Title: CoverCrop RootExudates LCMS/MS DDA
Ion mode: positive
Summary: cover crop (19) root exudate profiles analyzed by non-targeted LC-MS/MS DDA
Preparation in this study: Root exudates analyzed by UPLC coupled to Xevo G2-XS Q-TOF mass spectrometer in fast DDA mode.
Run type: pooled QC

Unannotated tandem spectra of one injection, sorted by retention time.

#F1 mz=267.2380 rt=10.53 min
65.0381[72], 71.0511[89], 81.0749[81], 84.9615[69], 90.9802[89], 95.0875[147], 95.0964[101], 96.9963[72], 98.9839[999], 98.9930[153], 131.0434[63], 144.9019[89], 150.0815[78], 167.8652[69], 185.8802[95], 189.0528[109], 197.0889[66], 225.0710[69].

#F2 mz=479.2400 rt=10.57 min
156.0519[169], 156.0598[183], 156.0655[95], 183.0872[216], 184.0913[88], 185.0965[40], 206.0383[43], 317.1574[305], 318.1648[999], 319.1594[76], 319.1690[171], 355.9093[53], 366.1245[37], 366.1341[69], 367.1350[340], 367.1520[320], 368.1447[65], 398.1328[43].

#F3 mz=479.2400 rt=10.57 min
141.0730[27], 156.0548[553], 157.0644[177], 183.0788[41], 205.0317[81], 206.0430[44], 224.9313[27], 282.9721[35], 308.9160[48], 317.1510[87], 317.1630[113], 318.1613[999], 319.1664[165], 347.8502[33], 366.1308[60], 367.1391[256], 368.1189[49], 368.1490[42].

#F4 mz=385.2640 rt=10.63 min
104.9938[376], 123.0400[247], 188.9234[286], 193.0871[441], 217.0926[311], 236.1329[493], 257.8507[247], 287.1795[363], 298.7836[234], 301.1490[286], 345.2642[324], 365.1734[999], 371.2340[234], 377.9883[273].

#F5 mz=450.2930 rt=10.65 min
81.0678[41], 110.0702[44], 133.1012[46], 184.8882[55], 191.1516[87], 223.0910[44], 229.1672[44], 231.1052[97], 237.0833[51], 320.1801[55], 321.2432[44], 341.0181[48], 349.2075[53], 359.3074[46], 360.3269[999], 361.3256[117], 368.2117[58], 433.2548[48].

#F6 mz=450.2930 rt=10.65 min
118.9707[226], 171.0332[145], 172.9898[446], 202.8744[185], 203.0264[139], 257.0706[139], 305.8317[139], 358.2990[232], 359.3161[266], 359.9899[168], 360.3203[999], 360.3347[628], 361.3289[556], 376.3163[237], 385.1595[139], 404.3155[139], 406.4890[272], 414.2979[394].

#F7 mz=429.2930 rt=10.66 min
116.0479[291], 120.9749[277], 125.0155[264], 135.1253[999], 154.1275[277], 158.9669[264], 189.0025[264], 202.9298[472], 232.0555[347], 294.7491[250], 307.1777[458], 329.9565[277], 342.1889[250], 387.1753[277], 409.1232[250], 425.1519[250].

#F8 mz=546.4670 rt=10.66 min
131.0025[148], 231.0963[162], 248.8840[162], 255.2073[148], 315.0699[148], 336.2965[128], 372.2690[155], 440.9831[142], 444.9936[216], 457.3812[148], 473.2366[162], 481.4593[128], 506.0391[155], 526.5269[182], 528.4749[999], 528.4934[252], 529.4783[377], 536.0878[121].

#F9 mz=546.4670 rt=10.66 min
137.1342[165], 201.1742[287], 216.9275[165], 238.2325[209], 252.9682[261], 260.9673[200], 267.1521[183], 275.1006[244], 287.2367[235], 320.3015[278], 335.2598[209], 363.0631[174], 364.3205[157], 387.0328[157], 437.9945[191], 463.4498[374], 528.4582[391], 528.4818[999].

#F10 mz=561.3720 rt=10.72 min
165.0928[999], 167.0704[243], 175.0405[284], 263.1585[284], 300.9566[243], 415.2182[270], 439.7292[256], 443.8857[270], 444.1716[378], 447.1700[405], 448.2364[351], 487.3104[338], 516.3065[311].

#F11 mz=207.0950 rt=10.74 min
83.0601[89], 84.9602[999], 97.9547[106], 98.9604[60], 98.9676[99], 115.9628[35], 124.0905[58], 124.9611[23], 124.9661[71], 128.0657[22], 145.0586[23], 148.0873[172], 165.1142[43].

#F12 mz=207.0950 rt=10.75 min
67.0241[81], 83.0585[184], 83.0650[252], 84.9598[999], 84.9651[469], 91.0478[46], 97.9594[72], 98.9620[222], 99.9650[52], 109.0801[72], 124.0870[188], 124.9646[308], 125.0910[155], 125.9632[52], 148.0882[500], 149.0999[68], 165.1153[270], 166.1119[57].

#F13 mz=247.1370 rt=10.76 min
79.0508[32], 79.0565[98], 81.0722[30], 83.0627[46], 107.0629[84], 113.0342[28], 123.9232[47], 124.0872[999], 125.0949[41], 136.9325[32], 147.0305[38], 148.0880[190], 149.0956[43], 165.0588[33], 165.1161[131], 189.1038[30], 189.1214[131], 205.1570[63].

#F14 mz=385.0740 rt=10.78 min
59.9288[375], 80.9519[410], 87.0060[357], 109.0542[446], 151.0712[357], 176.1141[464], 196.9475[428], 215.0576[999], 219.1099[571], 225.0035[357], 228.8669[339], 265.1502[517], 271.9606[428], 273.0288[357], 285.8791[500], 309.0681[357], 326.2277[375], 327.1810[357].

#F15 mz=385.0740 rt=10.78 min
142.9504[281], 153.0377[999], 157.0842[515], 165.0609[531], 185.8905[296], 196.0775[515], 196.1135[468], 218.9548[390], 221.1141[359], 225.1052[328], 227.0941[437], 244.8695[406], 256.2747[593], 256.8750[359], 273.0347[343], 307.1619[468], 345.1639[328], 367.2907[547].

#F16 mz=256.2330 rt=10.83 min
67.0554[557], 74.0652[672], 81.0754[394], 84.0925[269], 88.0734[927], 88.0783[411], 91.0524[240], 95.0913[288], 102.0909[922], 102.1008[615], 107.0884[317], 109.1007[259], 116.1038[999], 128.1179[461], 166.0994[250], 175.0676[279], 186.1947[259], 215.0640[298].

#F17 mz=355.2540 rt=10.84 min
67.0518[654], 101.1029[327], 127.8867[363], 150.0681[382], 164.8719[363], 165.8711[382], 166.8909[400], 173.0768[436], 179.1043[327], 195.0898[473], 211.8699[600], 252.9731[363], 254.8772[999], 255.8689[600], 256.8793[345], 274.1456[363], 290.1005[363], 337.0602[363].

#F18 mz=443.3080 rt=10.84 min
132.0299[961], 191.1084[769], 245.1778[730], 263.9103[692], 280.9463[769], 354.1300[692], 358.1952[922], 361.0140[807], 361.0406[846], 363.0461[692], 385.1845[999], 403.0523[961], 426.2572[769].

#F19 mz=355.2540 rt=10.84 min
101.9605[314], 136.0558[506], 151.0299[349], 161.0256[349], 164.8716[999], 164.8810[576], 165.8654[820], 166.8718[611], 166.8845[366], 179.0726[454], 191.0708[488], 210.8832[733], 226.1426[349], 254.8712[384], 255.8631[776], 266.8883[576], 296.8997[436], 314.2498[541].

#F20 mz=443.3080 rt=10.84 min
117.9608[999], 149.0172[764], 189.0560[705], 228.1278[676], 228.9402[852], 230.0349[647], 234.1183[558], 241.0458[970], 245.0597[852], 255.1263[705], 276.1010[558], 299.9966[911], 317.1019[764], 362.8434[558], 363.0476[588], 385.1608[734], 385.2651[558], 421.8113[588].

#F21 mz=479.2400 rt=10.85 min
144.0560[31], 156.0561[330], 157.0529[43], 157.0634[97], 183.0889[30], 205.0261[46], 205.0341[79], 206.0433[91], 213.1248[34], 243.8476[39], 317.1538[187], 318.1628[999], 319.1595[93], 319.1740[135], 366.1249[36], 367.1356[410], 368.1313[79], 398.1132[52].

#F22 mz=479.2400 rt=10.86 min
156.0480[133], 156.0551[508], 157.0619[318], 157.0761[58], 183.0810[250], 205.0389[75], 206.0351[91], 206.0463[49], 207.0377[58], 301.1661[42], 317.1537[181], 318.1633[999], 318.1752[349], 319.1609[58], 319.1786[54], 320.1846[41], 367.1390[449], 368.1453[153].

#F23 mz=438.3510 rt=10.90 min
89.0608[455], 95.0859[51], 109.1010[54], 133.0864[999], 136.0080[51], 168.9303[48], 175.1561[48], 177.1085[121], 184.9753[54], 195.1217[99], 195.1312[76], 229.1286[110], 239.1435[110], 269.8676[62], 332.1782[54], 346.8231[56], 357.1486[72], 379.2019[54].

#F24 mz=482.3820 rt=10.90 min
87.0433[73], 89.0628[999], 90.0651[102], 133.0859[698], 134.0931[71], 172.9691[124], 177.1120[172], 234.8851[85], 239.1492[259], 283.1680[116], 283.1802[141], 303.0499[62], 319.1767[116], 320.1624[73], 370.1407[96], 401.8466[138], 437.0624[79], 441.2956[223].

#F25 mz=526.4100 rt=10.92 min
89.0593[652], 89.0657[141], 133.0866[999], 133.0965[165], 134.0914[93], 177.1122[376], 177.1193[103], 195.1184[39], 205.2359[48], 221.1478[93], 239.1455[55], 245.0798[43], 281.2331[39], 283.1768[43], 284.1943[49], 327.2066[413], 328.2199[149], 385.8047[57].

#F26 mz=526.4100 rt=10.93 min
89.0606[295], 133.0875[999], 134.0914[143], 151.0990[36], 177.1075[120], 177.1165[102], 177.1258[92], 195.1270[32], 219.2251[142], 221.1380[29], 275.1669[36], 283.1725[142], 284.8793[31], 327.1971[279], 327.2165[46], 336.6895[37], 341.1275[31], 457.2948[62].

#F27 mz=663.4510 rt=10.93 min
514.3867[659], 531.7081[999], 536.4293[939].

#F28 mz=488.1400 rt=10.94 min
163.0412[999], 193.0264[526], 329.1156[579], 330.2946[491], 405.1620[666].

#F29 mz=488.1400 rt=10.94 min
263.1331[999], 273.8362[926].

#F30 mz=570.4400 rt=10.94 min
89.0603[91], 131.0680[37], 133.0869[999], 164.9384[51], 177.1107[250], 177.1184[140], 178.1127[58], 221.1394[36], 283.1773[105], 309.1959[42], 327.1929[40], 371.1902[51], 371.2212[146], 371.2338[251], 384.1777[40], 457.2447[40], 470.3253[62], 493.1508[36].

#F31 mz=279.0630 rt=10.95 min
173.0516[37], 201.0472[999], 202.0471[62], 202.0624[25].

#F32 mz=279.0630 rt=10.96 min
173.0542[35], 201.0475[999], 202.0497[59].

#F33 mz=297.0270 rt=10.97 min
81.0722[129], 91.0588[97], 95.0847[129], 131.0879[89], 133.0970[110], 154.9172[100], 207.0410[205], 248.7631[119], 248.9881[558], 250.0056[145], 256.1265[121], 256.2621[239], 256.2768[239], 265.0186[323], 265.0281[274], 281.0445[580], 281.0564[999], 282.0547[194].

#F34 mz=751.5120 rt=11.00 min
187.0304[267], 222.8951[436], 236.1205[281], 251.2056[310], 462.7864[450], 514.8865[408], 581.2542[295], 625.0106[267], 663.0632[450], 711.0153[999], 711.9224[253], 711.9762[281], 724.4623[338].

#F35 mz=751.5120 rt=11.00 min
340.1874[122], 409.9254[116], 463.9599[110], 505.1235[156], 539.1840[104], 548.0855[104], 576.8853[110], 577.2669[145], 631.9958[174], 650.0930[139], 670.9493[133], 710.9000[104], 751.5059[999].

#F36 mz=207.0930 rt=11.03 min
83.0603[209], 83.0672[101], 84.9602[999], 97.9547[197], 98.9627[145], 105.0654[37], 107.0484[64], 119.0897[36], 124.0876[216], 124.0977[114], 124.9651[380], 125.0720[66], 148.0879[105], 148.0950[175], 149.0893[53], 163.0919[67], 165.1087[61], 165.1195[76].

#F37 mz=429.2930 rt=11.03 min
145.0591[571], 171.9880[428], 189.0439[500], 202.8689[571], 205.1067[999], 218.8885[523], 219.1026[452], 231.0802[428], 262.9932[476], 273.1832[666], 305.1801[595], 311.2855[690], 343.2157[571], 388.1709[476], 389.1988[642], 401.2361[571], 403.7892[856], 421.1215[500].

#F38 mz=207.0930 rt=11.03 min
83.0603[316], 83.0661[153], 84.9598[999], 84.9656[532], 93.0689[53], 97.9521[110], 98.9616[450], 98.9675[225], 107.0532[156], 123.0141[72], 124.0884[353], 124.9602[135], 124.9910[80], 125.0895[55], 129.0732[82], 148.0860[505], 148.9595[63], 163.1089[55].

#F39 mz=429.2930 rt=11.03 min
90.9797[642], 139.0375[428], 153.0967[714], 163.0759[690], 169.1219[428], 199.1413[595], 258.9691[500], 301.1429[999], 301.1804[547], 303.1506[500], 305.1750[452], 346.9654[500], 347.1763[642], 354.2252[523], 384.2377[452], 412.0107[476].

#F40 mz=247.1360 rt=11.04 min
93.0717[40], 107.0597[192], 107.0679[50], 107.0863[38], 121.1090[42], 123.1187[48], 124.0854[777], 124.0913[999], 131.0895[56], 148.0876[173], 149.1036[171], 149.1274[63], 165.1142[69], 190.1563[54], 201.0519[153], 205.1345[42], 206.1933[56], 207.0332[84].

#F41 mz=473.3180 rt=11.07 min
114.9814[243], 195.0784[499], 269.2160[283], 272.9315[269], 289.1720[243], 296.9201[269], 297.1749[606], 302.1717[243], 302.8122[243], 310.9799[269], 315.1741[472], 318.8920[243], 334.8888[296], 383.2077[256], 407.1654[283], 473.3114[999].

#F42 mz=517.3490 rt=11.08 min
183.0035[344], 244.8562[999], 343.2205[311], 345.2386[295], 358.1875[852], 359.1542[311], 378.7618[295], 395.1407[426], 436.1485[295], 472.6856[491].

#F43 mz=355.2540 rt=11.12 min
117.9659[602], 143.9604[441], 146.9811[455], 149.0714[309], 164.8754[441], 165.8809[382], 179.1045[382], 193.1069[309], 205.1520[676], 210.8733[411], 221.1466[309], 224.9589[338], 226.8738[309], 254.8735[602], 279.1684[999], 299.1750[382], 309.0236[367], 315.1938[441].

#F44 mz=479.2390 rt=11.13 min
106.9634[57], 156.0513[240], 156.0602[264], 157.0646[222], 183.0803[55], 184.0831[85], 205.0251[96], 206.0329[97], 206.0429[55], 221.1180[65], 296.3491[61], 318.1624[999], 318.1799[190], 319.1703[267], 344.2355[55], 367.1400[438], 368.1439[264], 375.2642[72].

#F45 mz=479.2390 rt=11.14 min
141.0355[171], 156.0572[995], 157.0618[278], 157.0737[436], 184.0951[125], 205.0314[542], 300.0870[107], 317.1553[282], 317.1692[168], 318.1401[160], 318.1559[549], 318.1677[947], 319.1639[303], 319.1763[168], 367.1214[366], 367.1425[999], 368.1448[160], 439.2795[139].

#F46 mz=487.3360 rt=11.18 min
132.0313[636], 226.9520[636], 259.0855[999], 261.1395[606], 296.1442[545], 329.1758[575], 347.1844[727], 363.7859[636], 395.1605[757], 455.2202[787], 470.9363[606].

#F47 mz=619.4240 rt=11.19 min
115.9576[828], 215.1818[685], 273.1051[514], 298.9682[799], 307.2595[571], 417.0392[771], 442.9944[714], 447.8654[514], 450.9953[628], 462.0188[514], 484.6981[657], 494.0294[657], 521.3917[571], 545.1765[999], 555.8762[771], 560.3534[599], 577.9818[885], 602.3746[742].

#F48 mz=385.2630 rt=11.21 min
96.9262[540], 100.0755[380], 128.0596[360], 160.1149[400], 195.0994[360], 200.9806[460], 240.8980[999], 257.0919[500], 285.1087[699], 286.8318[360], 307.1942[380], 326.9598[380], 329.1963[400], 344.1631[400], 345.2285[380], 351.2010[540], 367.2804[380], 385.2673[479].

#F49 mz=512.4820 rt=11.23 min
89.0620[46], 131.0692[38], 161.0189[66], 185.9724[44], 214.0917[144], 222.9138[36], 255.2385[77], 256.2688[999], 257.2627[51], 274.2707[42], 283.2643[634], 284.2698[86], 284.3027[51], 327.2093[91], 390.3184[40], 411.2551[153], 431.0822[44], 505.8499[62].

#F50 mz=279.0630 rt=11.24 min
173.0539[31], 201.0465[999], 202.0502[113].

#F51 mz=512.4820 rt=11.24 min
88.0773[42], 135.1183[23], 146.9437[28], 177.1188[44], 203.9861[31], 220.9837[23], 256.2640[999], 257.2681[182], 257.2819[64], 283.1853[42], 283.2584[413], 283.2694[676], 283.2880[92], 284.2660[53], 287.0554[58], 345.9182[28], 375.2146[28], 455.1850[25].

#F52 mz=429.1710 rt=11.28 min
228.9320[500], 235.0972[473], 257.0534[999], 259.0926[631], 303.0876[526], 311.2950[526], 320.3159[946], 324.3513[526], 348.2726[500], 411.3141[473], 412.3161[473].

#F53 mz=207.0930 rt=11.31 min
83.0588[260], 84.9610[999], 97.9495[65], 97.9560[316], 98.9587[266], 98.9653[119], 105.0676[52], 107.0496[105], 107.0658[61], 124.0769[135], 124.0874[434], 124.9615[289], 135.0868[125], 147.1020[61], 148.0851[843], 165.1137[58], 167.0759[131], 178.0732[58].

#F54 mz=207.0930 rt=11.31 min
66.0315[41], 83.0614[240], 84.9612[999], 97.9534[78], 97.9635[45], 98.9625[346], 99.9623[88], 119.0916[34], 122.0751[38], 124.0887[280], 124.9639[74], 124.9704[79], 137.0025[36], 137.0712[52], 148.0832[212], 148.0931[174], 149.0861[36], 165.1178[107].

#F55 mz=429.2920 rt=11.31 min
113.0625[524], 179.1042[624], 223.1052[449], 224.9938[449], 261.1302[574], 269.1198[974], 283.2693[674], 287.0074[674], 298.9853[524], 303.9289[574], 317.1336[449], 344.2262[774], 347.2802[549], 371.1698[649], 376.1530[524], 388.3710[500], 389.2122[899], 411.3073[999].

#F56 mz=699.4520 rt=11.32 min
277.2302[140], 353.7560[48], 364.1971[51], 364.9548[46], 401.1272[63], 462.9882[51], 541.6701[48], 550.1408[89], 643.3870[114], 654.9225[89], 656.8708[44], 699.4581[999].

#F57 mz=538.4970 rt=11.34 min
184.9878[55], 200.8604[80], 256.2534[422], 256.2639[999], 257.2730[58], 281.2482[55], 309.2806[752], 309.8751[58], 310.2832[61], 389.1552[55], 396.9699[63], 406.7404[55], 432.2725[66], 457.0145[52], 457.0934[52], 471.1623[52], 497.9893[74], 529.2263[80].

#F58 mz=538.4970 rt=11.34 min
256.2622[999], 256.2743[580], 270.8646[36], 274.2752[102], 283.1591[46], 309.2784[573], 310.2847[36], 401.2272[36], 407.0826[56], 427.1390[106], 437.1974[40], 497.2725[38], 528.8630[42].

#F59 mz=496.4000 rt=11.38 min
89.0618[306], 133.0880[999], 151.0977[42], 177.1086[140], 177.1177[103], 178.1114[42], 195.1245[69], 250.9452[35], 283.1748[330], 283.1901[51], 284.1771[39], 302.0776[44], 343.1558[71], 357.1535[80], 371.0668[58], 382.9265[41], 415.7783[62], 439.2792[46].

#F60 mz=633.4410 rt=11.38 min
196.9787[500], 327.1153[527], 438.9603[638], 439.9220[888], 463.7690[555], 470.9758[721], 483.2567[527], 499.2563[666], 507.1972[555], 519.8412[666], 526.9761[527], 547.7928[944], 552.9533[500], 574.6418[527], 576.3987[860], 579.3962[500], 615.3374[999].

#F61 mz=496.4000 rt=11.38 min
89.0605[422], 89.0669[94], 97.1001[74], 133.0875[999], 140.0708[72], 177.1105[216], 177.1222[198], 178.1179[82], 195.1374[95], 198.9925[56], 268.0146[66], 283.1740[554], 284.1915[199], 307.8719[89], 329.1426[77], 374.8065[74], 414.9567[66], 442.2834[92].

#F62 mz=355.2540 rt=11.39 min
113.0582[186], 119.0860[212], 127.0308[194], 130.1550[194], 151.0714[530], 164.8784[186], 165.0902[194], 166.8833[212], 210.8874[256], 211.8797[354], 235.0261[239], 235.1677[221], 254.8642[999], 255.8665[265], 256.8694[212], 258.1712[247], 273.1546[239], 302.2039[203].

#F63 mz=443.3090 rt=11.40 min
137.1306[517], 145.0587[517], 174.0261[310], 221.1967[344], 272.9056[655], 276.1501[379], 305.1751[327], 310.8996[792], 314.8648[379], 321.2352[999], 325.0905[362], 335.1057[310], 357.2118[310], 385.1811[396], 399.1771[706], 403.0454[413], 423.7202[327], 425.3118[689].

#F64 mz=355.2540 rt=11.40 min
95.0081[209], 95.0490[190], 99.9740[380], 109.1043[237], 138.9829[209], 149.0586[237], 157.0191[190], 165.0522[237], 165.8717[266], 177.0803[256], 194.0629[266], 211.8912[285], 221.1559[209], 254.8568[199], 254.8733[999], 274.1300[608], 315.2775[190], 321.1727[228].

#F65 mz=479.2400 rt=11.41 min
133.0935[203], 156.0504[308], 156.0581[668], 157.0608[210], 157.0674[141], 196.1351[162], 205.0284[521], 206.0361[161], 208.0441[128], 317.1591[996], 318.1507[251], 318.1674[999], 319.1636[154], 319.1766[198], 325.1348[94], 336.9392[94], 367.1411[512], 390.1867[132].

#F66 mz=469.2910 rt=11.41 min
103.9600[357], 134.0846[300], 137.0571[428], 224.0925[257], 225.0807[300], 231.0419[271], 233.0490[271], 291.1270[514], 301.1511[414], 313.8954[385], 327.0301[271], 327.2132[343], 381.2519[271], 383.1859[343], 388.1783[300], 406.9830[285], 415.3986[999], 429.1958[747].

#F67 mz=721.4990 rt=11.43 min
170.9329[62], 174.0632[122], 356.9729[87], 403.1925[69], 487.4554[75], 549.0706[119], 578.3913[62], 603.5278[56], 620.8611[181], 721.4937[999].

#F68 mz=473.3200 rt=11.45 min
107.9675[217], 203.0998[217], 213.1689[289], 231.0762[253], 243.0700[241], 338.9923[999], 343.0254[289], 349.2241[229], 417.3481[638], 427.2433[277], 432.2517[421], 464.3010[265].

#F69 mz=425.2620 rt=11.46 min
113.9818[295], 142.9456[442], 187.0402[393], 215.0623[295], 268.1688[426], 285.1544[393], 326.2388[328], 378.2291[328], 384.1419[508], 385.1695[999], 385.2580[360], 391.2684[328], 394.1916[311].

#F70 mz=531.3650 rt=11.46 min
149.0956[442], 214.9629[465], 276.0342[418], 323.0342[418], 398.9261[442], 410.9914[883], 429.3433[860], 432.9180[465], 463.9031[418], 472.3632[999], 473.3084[604], 482.8087[627], 491.2144[442], 522.4944[418].

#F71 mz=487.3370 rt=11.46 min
107.9689[352], 192.0451[411], 222.1498[411], 272.1334[783], 355.2375[999], 447.2089[372].

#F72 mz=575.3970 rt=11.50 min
125.1013[800], 203.0716[633], 320.9355[766], 343.7857[666], 358.0799[699], 380.1834[600], 399.8769[800], 451.8752[600], 453.7939[600], 496.3046[600], 521.1932[733], 532.0085[999].

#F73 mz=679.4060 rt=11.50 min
186.9857[456], 250.9066[478], 367.4156[434], 417.4198[391], 453.1541[434], 544.0220[391], 586.1402[716], 633.3184[999], 666.7292[456].

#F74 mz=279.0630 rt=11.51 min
201.0464[999], 202.0423[21], 202.0544[66].
